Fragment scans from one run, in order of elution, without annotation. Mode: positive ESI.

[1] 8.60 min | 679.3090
| m/z | rel. int. |
|---|---|
| 135.0803 | 31 |
| 141.1086 | 34 |
| 233.1727 | 40 |
| 234.0814 | 32 |
| 242.2340 | 34 |
| 269.2262 | 35 |
| 337.1043 | 783 |
| 338.1096 | 135 |
| 339.1169 | 43 |
| 362.9179 | 31 |
| 365.1351 | 999 |
| 366.1393 | 275 |
| 367.1374 | 67 |
| 677.4741 | 38 |

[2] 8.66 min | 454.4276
| m/z | rel. int. |
|---|---|
| 95.0897 | 83 |
| 110.0601 | 79 |
| 134.1001 | 76 |
| 136.1108 | 96 |
| 141.1123 | 234 |
| 152.1505 | 79 |
| 154.1164 | 72 |
| 154.1337 | 72 |
| 243.1419 | 76 |
| 300.2932 | 72 |
| 418.3555 | 90 |
| 436.3776 | 999 |
| 437.3798 | 165 |
| 452.4846 | 131 |

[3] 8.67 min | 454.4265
| m/z | rel. int. |
|---|---|
| 101.0613 | 79 |
| 109.0994 | 79 |
| 123.0242 | 101 |
| 135.0805 | 116 |
| 139.1525 | 79 |
| 141.1126 | 174 |
| 154.1209 | 144 |
| 161.0939 | 110 |
| 178.1182 | 110 |
| 179.1038 | 95 |
| 196.1300 | 110 |
| 436.3771 | 999 |
| 437.3786 | 238 |
| 452.4876 | 128 |

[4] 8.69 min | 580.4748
| m/z | rel. int. |
|---|---|
| 118.0947 | 300 |
| 243.1757 | 275 |
| 269.7224 | 400 |
| 295.2202 | 368 |
| 429.2816 | 287 |
| 568.9365 | 306 |
| 569.4312 | 887 |
| 569.9436 | 381 |
| 571.4122 | 375 |
| 571.9100 | 243 |
| 577.4482 | 999 |
| 577.9432 | 805 |
| 578.4513 | 812 |
| 578.9524 | 269 |

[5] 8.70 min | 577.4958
| m/z | rel. int. |
|---|---|
| 117.0899 | 240 |
| 173.1528 | 474 |
| 227.1979 | 428 |
| 231.1962 | 365 |
| 243.1725 | 263 |
| 337.1065 | 285 |
| 338.1043 | 348 |
| 365.1396 | 320 |
| 560.5079 | 297 |
| 568.9338 | 999 |
| 569.4301 | 874 |
| 569.9352 | 422 |
| 570.4352 | 228 |
| 571.4113 | 422 |

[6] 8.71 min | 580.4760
| m/z | rel. int. |
|---|---|
| 115.1104 | 257 |
| 117.0892 | 224 |
| 173.1530 | 330 |
| 233.1755 | 163 |
| 537.5803 | 163 |
| 568.9332 | 290 |
| 569.4324 | 588 |
| 569.9326 | 200 |
| 571.4042 | 241 |
| 571.9066 | 294 |
| 577.4427 | 783 |
| 577.9410 | 999 |
| 578.4475 | 542 |
| 578.9432 | 330 |

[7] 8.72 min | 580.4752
| m/z | rel. int. |
|---|---|
| 115.1130 | 200 |
| 173.1535 | 247 |
| 214.1529 | 138 |
| 231.1946 | 129 |
| 243.1742 | 153 |
| 308.2420 | 132 |
| 568.9331 | 444 |
| 569.4319 | 423 |
| 569.9326 | 238 |
| 571.4128 | 361 |
| 571.9057 | 238 |
| 577.4444 | 705 |
| 577.9471 | 999 |
| 578.4528 | 373 |

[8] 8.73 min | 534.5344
| m/z | rel. int. |
|---|---|
| 95.0838 | 396 |
| 141.0823 | 396 |
| 141.1162 | 413 |
| 200.1231 | 396 |
| 219.2152 | 396 |
| 227.2033 | 465 |
| 270.2483 | 396 |
| 280.2658 | 534 |
| 284.2922 | 999 |
| 295.6917 | 482 |
| 296.2635 | 534 |
| 365.1352 | 603 |
| 516.4759 | 672 |
| 520.5059 | 568 |

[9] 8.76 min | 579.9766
| m/z | rel. int. |
|---|---|
| 141.1098 | 145 |
| 173.1518 | 414 |
| 260.2344 | 193 |
| 261.2397 | 149 |
| 385.8015 | 145 |
| 405.3195 | 182 |
| 560.5023 | 342 |
| 561.4999 | 327 |
| 568.9301 | 207 |
| 569.4329 | 269 |
| 571.4124 | 291 |
| 577.4448 | 999 |
| 577.9488 | 599 |
| 578.4491 | 476 |

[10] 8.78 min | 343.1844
| m/z | rel. int. |
|---|---|
| 105.0327 | 288 |
| 107.9708 | 69 |
| 121.0997 | 39 |
| 133.0841 | 43 |
| 157.1274 | 37 |
| 163.0762 | 999 |
| 164.0769 | 150 |
| 176.0120 | 49 |
| 203.1838 | 49 |
| 261.1092 | 56 |
| 292.2012 | 49 |
| 341.1155 | 45 |
| 341.1485 | 39 |
| 341.2717 | 60 |

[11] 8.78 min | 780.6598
| m/z | rel. int. |
|---|---|
| 115.1113 | 401 |
| 117.0899 | 537 |
| 153.1231 | 190 |
| 175.1373 | 258 |
| 233.1733 | 354 |
| 283.2653 | 435 |
| 337.1005 | 571 |
| 351.2444 | 218 |
| 356.7811 | 190 |
| 365.1354 | 999 |
| 366.1422 | 245 |
| 471.3064 | 197 |
| 778.5184 | 285 |
| 778.6714 | 435 |

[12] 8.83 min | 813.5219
| m/z | rel. int. |
|---|---|
| 105.0698 | 32 |
| 135.0202 | 31 |
| 167.1007 | 30 |
| 201.1143 | 34 |
| 244.1532 | 34 |
| 284.2748 | 31 |
| 353.1959 | 30 |
| 364.7913 | 34 |
| 365.1353 | 999 |
| 366.1408 | 213 |
| 367.1396 | 68 |
| 471.3051 | 416 |
| 472.3119 | 139 |
| 473.3111 | 44 |

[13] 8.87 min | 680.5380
| m/z | rel. int. |
|---|---|
| 251.0466 | 65 |
| 327.0789 | 134 |
| 337.1047 | 626 |
| 338.1093 | 143 |
| 365.1353 | 999 |
| 366.1387 | 223 |
| 383.1401 | 194 |
| 439.2043 | 190 |
| 495.2677 | 93 |
| 496.2740 | 67 |
| 607.3967 | 66 |
| 663.4532 | 570 |
| 664.4557 | 370 |
| 665.4612 | 83 |

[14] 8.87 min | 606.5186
| m/z | rel. int. |
|---|---|
| 173.1534 | 248 |
| 184.1037 | 175 |
| 247.2107 | 197 |
| 268.1540 | 175 |
| 269.7158 | 190 |
| 301.2212 | 350 |
| 327.7540 | 190 |
| 355.0933 | 175 |
| 365.1390 | 416 |
| 384.1397 | 182 |
| 597.9529 | 999 |
| 598.4477 | 270 |
| 600.4421 | 182 |
| 604.5555 | 241 |

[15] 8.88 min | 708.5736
| m/z | rel. int. |
|---|---|
| 269.2471 | 124 |
| 327.0764 | 89 |
| 365.1370 | 999 |
| 366.1379 | 294 |
| 367.1406 | 70 |
| 383.1411 | 271 |
| 439.2015 | 254 |
| 440.2022 | 92 |
| 495.2645 | 254 |
| 663.4489 | 299 |
| 664.4553 | 89 |
| 665.4629 | 63 |
| 706.5374 | 113 |
| 706.5989 | 57 |

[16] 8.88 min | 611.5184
| m/z | rel. int. |
|---|---|
| 173.1525 | 174 |
| 214.1549 | 178 |
| 234.1758 | 124 |
| 243.1773 | 117 |
| 265.2592 | 127 |
| 301.2152 | 154 |
| 337.1001 | 137 |
| 411.3616 | 255 |
| 412.3646 | 201 |
| 423.3587 | 999 |
| 424.3696 | 436 |
| 608.9517 | 215 |
| 609.4327 | 134 |
| 609.4474 | 148 |

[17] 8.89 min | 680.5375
| m/z | rel. int. |
|---|---|
| 327.0771 | 236 |
| 337.1049 | 504 |
| 338.1113 | 69 |
| 365.1372 | 815 |
| 366.1405 | 211 |
| 383.1390 | 331 |
| 384.1424 | 160 |
| 439.2007 | 319 |
| 440.2046 | 163 |
| 495.2680 | 168 |
| 607.3905 | 114 |
| 663.4539 | 999 |
| 664.4554 | 466 |
| 665.4637 | 94 |

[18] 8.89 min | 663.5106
| m/z | rel. int. |
|---|---|
| 117.0728 | 127 |
| 251.0455 | 241 |
| 269.2456 | 350 |
| 327.0814 | 999 |
| 328.0775 | 295 |
| 383.1425 | 672 |
| 384.1448 | 263 |
| 439.2054 | 699 |
| 440.2118 | 241 |
| 495.2580 | 291 |
| 551.3306 | 177 |
| 607.3928 | 936 |
| 608.3886 | 527 |
| 660.4961 | 141 |

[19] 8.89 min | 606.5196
| m/z | rel. int. |
|---|---|
| 115.1120 | 309 |
| 117.0926 | 269 |
| 173.1536 | 592 |
| 175.1345 | 296 |
| 255.2352 | 296 |
| 261.1136 | 217 |
| 298.7455 | 237 |
| 359.7545 | 296 |
| 365.1388 | 355 |
| 366.1325 | 256 |
| 597.9537 | 743 |
| 598.4562 | 999 |
| 600.4300 | 624 |
| 600.9239 | 243 |

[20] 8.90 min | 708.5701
| m/z | rel. int. |
|---|---|
| 327.0779 | 148 |
| 328.0829 | 51 |
| 365.1355 | 999 |
| 366.1383 | 193 |
| 367.1367 | 71 |
| 383.1404 | 305 |
| 384.1501 | 136 |
| 439.2008 | 394 |
| 440.2078 | 81 |
| 495.2670 | 167 |
| 496.2684 | 57 |
| 607.3842 | 61 |
| 663.4544 | 340 |
| 664.4606 | 159 |

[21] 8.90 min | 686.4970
| m/z | rel. int. |
|---|---|
| 126.0618 | 434 |
| 151.1123 | 456 |
| 166.0872 | 608 |
| 233.1758 | 478 |
| 251.0395 | 434 |
| 347.1945 | 999 |
| 365.2399 | 478 |
| 410.3309 | 500 |
| 479.3915 | 521 |
| 489.4128 | 478 |
| 630.3645 | 478 |
| 665.4658 | 739 |
| 666.4567 | 825 |
| 684.5371 | 652 |

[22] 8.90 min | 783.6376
| m/z | rel. int. |
|---|---|
| 115.1107 | 108 |
| 117.0919 | 63 |
| 173.1119 | 77 |
| 173.1549 | 103 |
| 175.1366 | 77 |
| 233.1766 | 63 |
| 284.2631 | 75 |
| 365.1359 | 429 |
| 366.1359 | 175 |
| 772.5766 | 65 |
| 780.5939 | 999 |
| 781.0960 | 804 |
| 781.5984 | 487 |
| 782.0930 | 187 |

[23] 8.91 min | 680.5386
| m/z | rel. int. |
|---|---|
| 327.0783 | 289 |
| 328.0798 | 95 |
| 337.1035 | 321 |
| 365.1370 | 456 |
| 366.1388 | 111 |
| 383.1403 | 359 |
| 384.1417 | 145 |
| 439.2026 | 326 |
| 440.2049 | 113 |
| 495.2647 | 130 |
| 607.3868 | 73 |
| 663.4521 | 999 |
| 664.4557 | 350 |
| 665.4575 | 98 |

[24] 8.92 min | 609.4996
| m/z | rel. int. |
|---|---|
| 115.1110 | 125 |
| 173.1522 | 216 |
| 231.1967 | 175 |
| 356.7777 | 123 |
| 487.3177 | 136 |
| 597.9445 | 248 |
| 598.4514 | 237 |
| 598.9482 | 175 |
| 600.4345 | 196 |
| 600.9313 | 177 |
| 606.4660 | 941 |
| 606.9669 | 999 |
| 607.4737 | 767 |
| 607.9551 | 133 |

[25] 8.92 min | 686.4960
| m/z | rel. int. |
|---|---|
| 178.1737 | 820 |
| 191.0227 | 927 |
| 256.1625 | 963 |
| 267.1527 | 856 |
| 281.2423 | 856 |
| 295.2679 | 820 |
| 302.2063 | 820 |
| 320.8890 | 856 |
| 321.2339 | 963 |
| 322.9010 | 999 |
| 328.0845 | 927 |
| 632.5206 | 820 |
| 666.4657 | 963 |
| 684.5501 | 856 |

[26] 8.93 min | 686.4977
| m/z | rel. int. |
|---|---|
| 137.1378 | 543 |
| 147.1158 | 694 |
| 203.1696 | 543 |
| 271.2330 | 543 |
| 327.0806 | 760 |
| 328.0804 | 760 |
| 338.1254 | 543 |
| 349.2572 | 564 |
| 365.1379 | 716 |
| 384.1501 | 760 |
| 385.1426 | 651 |
| 441.2059 | 651 |
| 665.4745 | 760 |
| 666.4653 | 999 |

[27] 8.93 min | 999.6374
| m/z | rel. int. |
|---|---|
| 297.2254 | 22 |
| 323.2548 | 22 |
| 329.1910 | 20 |
| 335.1740 | 23 |
| 337.1042 | 999 |
| 338.1070 | 168 |
| 339.1083 | 68 |
| 379.7950 | 24 |
| 495.2581 | 35 |
| 659.5078 | 23 |
| 663.4634 | 23 |
| 681.4915 | 21 |
| 685.4329 | 151 |
| 686.4343 | 107 |

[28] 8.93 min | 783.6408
| m/z | rel. int. |
|---|---|
| 115.1118 | 75 |
| 117.0893 | 114 |
| 173.1522 | 189 |
| 174.1583 | 75 |
| 175.1314 | 153 |
| 231.1933 | 91 |
| 301.2185 | 87 |
| 365.1367 | 312 |
| 366.1418 | 93 |
| 772.0756 | 73 |
| 780.5936 | 867 |
| 781.0909 | 999 |
| 781.5978 | 622 |
| 782.0931 | 177 |

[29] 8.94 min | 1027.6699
| m/z | rel. int. |
|---|---|
| 92.9879 | 34 |
| 108.9634 | 38 |
| 185.1302 | 29 |
| 307.1693 | 31 |
| 308.1005 | 31 |
| 321.8300 | 27 |
| 338.1913 | 29 |
| 365.1358 | 999 |
| 366.1372 | 191 |
| 514.3417 | 32 |
| 551.3280 | 51 |
| 685.2287 | 31 |
| 685.4303 | 189 |
| 686.4346 | 77 |

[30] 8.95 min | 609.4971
| m/z | rel. int. |
|---|---|
| 115.1100 | 148 |
| 173.1538 | 143 |
| 231.1929 | 124 |
| 269.7127 | 96 |
| 272.2008 | 81 |
| 411.3574 | 83 |
| 597.9547 | 182 |
| 598.4522 | 273 |
| 600.4328 | 97 |
| 600.9260 | 125 |
| 606.4667 | 878 |
| 606.9713 | 999 |
| 607.4724 | 490 |
| 607.9691 | 218 |

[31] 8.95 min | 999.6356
| m/z | rel. int. |
|---|---|
| 143.1872 | 28 |
| 185.8885 | 28 |
| 223.0025 | 29 |
| 331.1095 | 29 |
| 336.8908 | 28 |
| 337.1047 | 999 |
| 338.1090 | 173 |
| 339.1066 | 42 |
| 351.2332 | 28 |
| 357.0553 | 28 |
| 441.3031 | 36 |
| 685.4357 | 216 |
| 686.4474 | 111 |
| 997.7794 | 29 |

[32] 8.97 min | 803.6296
| m/z | rel. int. |
|---|---|
| 112.0861 | 245 |
| 141.1131 | 999 |
| 142.1164 | 107 |
| 187.1458 | 79 |
| 439.1953 | 126 |
| 443.0676 | 88 |
| 490.8784 | 72 |
| 495.2667 | 430 |
| 496.2726 | 110 |
| 507.2685 | 101 |
| 552.1699 | 69 |
| 560.3107 | 69 |
| 734.5150 | 129 |
| 801.5914 | 79 |

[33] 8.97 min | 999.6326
| m/z | rel. int. |
|---|---|
| 95.0876 | 20 |
| 185.8885 | 22 |
| 281.7128 | 20 |
| 335.2287 | 22 |
| 337.1049 | 999 |
| 338.1086 | 170 |
| 339.1077 | 27 |
| 399.2300 | 21 |
| 662.4780 | 25 |
| 664.4495 | 31 |
| 685.4337 | 141 |
| 686.4354 | 71 |
| 687.4398 | 44 |
| 703.4877 | 21 |

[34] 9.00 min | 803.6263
| m/z | rel. int. |
|---|---|
| 112.0889 | 188 |
| 141.1133 | 999 |
| 283.2641 | 235 |
| 383.1467 | 120 |
| 439.2052 | 410 |
| 478.3473 | 107 |
| 495.2634 | 299 |
| 496.2692 | 239 |
| 552.3571 | 124 |
| 663.4527 | 128 |
| 723.5104 | 115 |
| 733.5001 | 111 |
| 734.5172 | 145 |
| 801.0883 | 111 |

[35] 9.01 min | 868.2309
| m/z | rel. int. |
|---|---|
| 115.1110 | 510 |
| 117.0895 | 695 |
| 197.2142 | 272 |
| 233.1861 | 358 |
| 255.2341 | 717 |
| 292.2249 | 282 |
| 365.1317 | 445 |
| 523.3399 | 999 |
| 525.3340 | 391 |
| 861.5311 | 261 |
| 864.7109 | 304 |
| 865.7353 | 489 |
| 866.5751 | 272 |
| 866.7114 | 348 |

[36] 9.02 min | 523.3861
| m/z | rel. int. |
|---|---|
| 119.0865 | 305 |
| 141.0941 | 292 |
| 151.0805 | 317 |
| 165.0153 | 292 |
| 214.1613 | 341 |
| 237.2161 | 317 |
| 264.2675 | 256 |
| 327.2137 | 317 |
| 351.9008 | 256 |
| 367.3252 | 256 |
| 383.2557 | 244 |
| 508.5280 | 268 |
| 517.3949 | 244 |
| 521.2041 | 999 |

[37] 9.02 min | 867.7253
| m/z | rel. int. |
|---|---|
| 115.1114 | 182 |
| 173.1531 | 299 |
| 174.1590 | 182 |
| 255.2307 | 314 |
| 279.2289 | 182 |
| 365.1329 | 496 |
| 366.1293 | 277 |
| 486.4174 | 190 |
| 523.3372 | 999 |
| 524.3358 | 263 |
| 784.1049 | 212 |
| 786.0341 | 277 |
| 864.7059 | 219 |
| 865.7137 | 219 |

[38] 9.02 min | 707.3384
| m/z | rel. int. |
|---|---|
| 251.0425 | 35 |
| 327.0788 | 124 |
| 328.0806 | 67 |
| 365.1347 | 999 |
| 366.1388 | 172 |
| 383.1411 | 152 |
| 384.1449 | 51 |
| 439.2038 | 239 |
| 440.2068 | 77 |
| 495.2654 | 96 |
| 607.3960 | 48 |
| 663.4488 | 227 |
| 664.4493 | 175 |
| 665.4458 | 54 |

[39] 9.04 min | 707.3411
| m/z | rel. int. |
|---|---|
| 269.2459 | 49 |
| 327.0769 | 41 |
| 328.0745 | 46 |
| 365.1364 | 999 |
| 366.1363 | 176 |
| 383.1406 | 113 |
| 439.2034 | 209 |
| 440.2117 | 76 |
| 495.2691 | 97 |
| 496.2678 | 40 |
| 663.4548 | 232 |
| 664.4542 | 73 |
| 665.4557 | 47 |
| 705.5663 | 41 |

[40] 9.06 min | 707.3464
| m/z | rel. int. |
|---|---|
| 251.0550 | 44 |
| 327.0762 | 50 |
| 365.1359 | 999 |
| 366.1379 | 308 |
| 367.1385 | 45 |
| 383.1410 | 65 |
| 384.1440 | 55 |
| 439.2012 | 92 |
| 495.2625 | 53 |
| 607.3900 | 61 |
| 663.4496 | 128 |
| 664.4572 | 100 |
| 665.4661 | 59 |
| 704.5738 | 49 |

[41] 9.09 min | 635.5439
| m/z | rel. int. |
|---|---|
| 115.1107 | 405 |
| 117.0896 | 386 |
| 173.1512 | 310 |
| 269.7167 | 360 |
| 283.2620 | 304 |
| 284.2698 | 259 |
| 365.1306 | 253 |
| 605.4747 | 259 |
| 626.9763 | 999 |
| 627.4790 | 563 |
| 628.4769 | 348 |
| 629.4472 | 253 |
| 632.5797 | 297 |
| 633.9658 | 266 |

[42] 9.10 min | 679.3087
| m/z | rel. int. |
|---|---|
| 283.2672 | 89 |
| 327.0728 | 40 |
| 337.1048 | 534 |
| 338.1073 | 150 |
| 365.1354 | 999 |
| 366.1393 | 331 |
| 367.1382 | 39 |
| 383.1425 | 40 |
| 439.2043 | 46 |
| 477.3802 | 46 |
| 495.2681 | 57 |
| 663.4537 | 159 |
| 664.4612 | 97 |
| 676.6130 | 56 |

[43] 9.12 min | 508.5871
| m/z | rel. int. |
|---|---|
| 102.0912 | 722 |
| 134.9995 | 389 |
| 207.1011 | 574 |
| 239.2354 | 426 |
| 250.2745 | 389 |
| 256.2658 | 629 |
| 257.2686 | 999 |
| 258.2704 | 407 |
| 309.2709 | 500 |
| 337.1318 | 629 |
| 342.0086 | 389 |
| 402.2353 | 389 |
| 449.7979 | 407 |
| 458.3990 | 462 |

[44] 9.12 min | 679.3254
| m/z | rel. int. |
|---|---|
| 173.1537 | 37 |
| 283.2661 | 49 |
| 337.1056 | 530 |
| 338.1078 | 118 |
| 365.1351 | 999 |
| 366.1405 | 157 |
| 367.1399 | 37 |
| 383.1442 | 37 |
| 439.2034 | 27 |
| 495.2691 | 44 |
| 662.6077 | 25 |
| 663.4548 | 46 |
| 664.4474 | 26 |
| 676.6005 | 36 |

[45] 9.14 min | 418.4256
| m/z | rel. int. |
|---|---|
| 129.0529 | 43 |
| 171.1449 | 43 |
| 269.8731 | 47 |
| 283.2618 | 999 |
| 284.2622 | 146 |
| 285.2775 | 38 |
| 326.2144 | 43 |
| 337.0998 | 115 |
| 398.2572 | 43 |
| 401.2158 | 29 |
| 401.3654 | 79 |

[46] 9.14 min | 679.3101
| m/z | rel. int. |
|---|---|
| 153.1009 | 28 |
| 283.2597 | 109 |
| 327.0814 | 39 |
| 337.1039 | 440 |
| 338.1044 | 108 |
| 339.1051 | 67 |
| 363.2171 | 33 |
| 365.1355 | 999 |
| 366.1413 | 300 |
| 367.1450 | 37 |
| 383.1409 | 33 |
| 635.4521 | 31 |
| 663.4459 | 54 |
| 677.4853 | 33 |

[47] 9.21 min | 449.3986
| m/z | rel. int. |
|---|---|
| 93.0186 | 435 |
| 144.0809 | 532 |
| 155.0185 | 435 |
| 239.1493 | 500 |
| 277.9279 | 403 |
| 305.9092 | 371 |
| 310.2787 | 532 |
| 365.1316 | 999 |
| 370.3149 | 371 |
| 402.2631 | 371 |
| 403.2647 | 387 |
| 405.3636 | 596 |
| 406.3600 | 387 |
| 438.3425 | 371 |

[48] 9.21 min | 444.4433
| m/z | rel. int. |
|---|---|
| 91.0558 | 59 |
| 107.9653 | 56 |
| 108.0728 | 65 |
| 221.1152 | 65 |
| 271.2363 | 56 |
| 271.9736 | 74 |
| 276.8847 | 68 |
| 307.2531 | 100 |
| 308.1983 | 62 |
| 309.2782 | 999 |
| 310.2789 | 183 |
| 311.2882 | 109 |
| 354.3142 | 59 |
| 441.2071 | 62 |

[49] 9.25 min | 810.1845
| m/z | rel. int. |
|---|---|
| 113.1286 | 223 |
| 115.1087 | 137 |
| 117.0912 | 188 |
| 173.1524 | 284 |
| 174.1492 | 157 |
| 190.1196 | 137 |
| 227.1967 | 248 |
| 231.1989 | 198 |
| 255.2328 | 177 |
| 270.9972 | 137 |
| 283.2647 | 999 |
| 284.2643 | 324 |
| 365.1360 | 406 |
| 808.5535 | 243 |

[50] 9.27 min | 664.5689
| m/z | rel. int. |
|---|---|
| 115.1137 | 494 |
| 117.0926 | 371 |
| 173.1522 | 700 |
| 232.2052 | 309 |
| 269.2496 | 432 |
| 283.2625 | 567 |
| 495.2640 | 340 |
| 655.9952 | 463 |
| 656.5031 | 597 |
| 661.5351 | 340 |
| 662.1719 | 309 |
| 662.5237 | 484 |
| 662.5840 | 999 |
| 662.9287 | 319 |

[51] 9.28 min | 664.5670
| m/z | rel. int. |
|---|---|
| 115.1131 | 489 |
| 117.0878 | 396 |
| 175.1316 | 416 |
| 177.1614 | 375 |
| 269.2484 | 843 |
| 270.2475 | 541 |
| 655.9988 | 416 |
| 656.5016 | 593 |
| 656.9882 | 541 |
| 657.5152 | 406 |
| 660.4941 | 364 |
| 661.5137 | 999 |
| 661.5544 | 364 |
| 662.5894 | 416 |

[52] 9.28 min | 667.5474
| m/z | rel. int. |
|---|---|
| 115.1111 | 130 |
| 133.0819 | 124 |
| 173.1535 | 127 |
| 233.1724 | 130 |
| 255.2333 | 158 |
| 269.7226 | 152 |
| 283.2627 | 183 |
| 655.9921 | 348 |
| 656.4854 | 351 |
| 664.5110 | 999 |
| 665.0117 | 766 |
| 665.5120 | 673 |
| 666.0161 | 168 |
| 667.5529 | 341 |

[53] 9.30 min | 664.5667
| m/z | rel. int. |
|---|---|
| 173.1546 | 834 |
| 175.1323 | 256 |
| 231.1932 | 322 |
| 233.1747 | 342 |
| 269.2463 | 657 |
| 337.0970 | 276 |
| 655.9944 | 900 |
| 656.4945 | 999 |
| 657.0067 | 361 |
| 658.4699 | 578 |
| 661.4890 | 263 |
| 661.5432 | 500 |
| 662.5636 | 315 |
| 662.9551 | 283 |

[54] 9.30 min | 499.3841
| m/z | rel. int. |
|---|---|
| 95.0837 | 957 |
| 163.0746 | 915 |
| 173.1562 | 915 |
| 197.2335 | 874 |
| 235.0984 | 999 |
| 243.9389 | 874 |
| 251.2220 | 957 |
| 251.9158 | 832 |
| 257.2487 | 957 |
| 278.0139 | 874 |
| 287.2461 | 915 |
| 429.3389 | 915 |
| 445.3051 | 957 |
| 465.4039 | 874 |

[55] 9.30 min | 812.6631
| m/z | rel. int. |
|---|---|
| 117.0900 | 150 |
| 173.1532 | 307 |
| 283.2645 | 226 |
| 284.2643 | 159 |
| 337.1051 | 314 |
| 338.1073 | 226 |
| 365.1357 | 233 |
| 499.3358 | 526 |
| 500.3413 | 209 |
| 808.6877 | 157 |
| 809.6156 | 999 |
| 810.1149 | 944 |
| 810.6176 | 797 |
| 811.1240 | 314 |

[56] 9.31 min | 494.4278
| m/z | rel. int. |
|---|---|
| 105.0319 | 139 |
| 110.1183 | 51 |
| 163.0767 | 457 |
| 165.0841 | 75 |
| 165.9256 | 51 |
| 199.1257 | 61 |
| 240.2481 | 51 |
| 283.1763 | 61 |
| 297.2791 | 999 |
| 298.2793 | 211 |
| 449.3897 | 51 |
| 481.3870 | 51 |
| 481.6706 | 53 |

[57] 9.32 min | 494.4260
| m/z | rel. int. |
|---|---|
| 83.9157 | 46 |
| 105.0336 | 216 |
| 113.1031 | 41 |
| 121.1084 | 43 |
| 163.0749 | 558 |
| 164.0756 | 60 |
| 239.1510 | 39 |
| 297.2768 | 999 |
| 298.2802 | 177 |
| 299.2852 | 61 |
| 311.2914 | 58 |
| 312.2960 | 39 |
| 449.3739 | 41 |
| 451.3617 | 44 |

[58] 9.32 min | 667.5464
| m/z | rel. int. |
|---|---|
| 115.1112 | 118 |
| 117.0892 | 64 |
| 173.1520 | 235 |
| 214.1537 | 72 |
| 227.1995 | 82 |
| 231.1917 | 127 |
| 301.2183 | 64 |
| 655.9847 | 138 |
| 656.4951 | 139 |
| 656.9936 | 68 |
| 664.5062 | 999 |
| 665.0118 | 796 |
| 665.5088 | 621 |
| 666.0107 | 156 |

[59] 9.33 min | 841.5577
| m/z | rel. int. |
|---|---|
| 179.1197 | 54 |
| 321.2771 | 57 |
| 322.8221 | 67 |
| 365.1366 | 999 |
| 366.1413 | 168 |
| 367.1424 | 59 |
| 447.8091 | 67 |
| 498.3632 | 54 |
| 499.3387 | 841 |
| 500.3394 | 427 |
| 501.3468 | 133 |
| 669.9651 | 67 |
| 755.5501 | 57 |
| 839.6685 | 84 |

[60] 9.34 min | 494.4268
| m/z | rel. int. |
|---|---|
| 105.0337 | 221 |
| 106.0381 | 51 |
| 147.1181 | 45 |
| 149.0601 | 49 |
| 163.0759 | 811 |
| 164.0798 | 144 |
| 193.1210 | 83 |
| 244.1625 | 53 |
| 297.2116 | 53 |
| 297.2776 | 999 |
| 298.2838 | 332 |
| 311.2933 | 71 |
| 369.1754 | 47 |
| 492.3109 | 49 |

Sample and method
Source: Homo sapiens
Instrument: maXis
Material: skin swab
Data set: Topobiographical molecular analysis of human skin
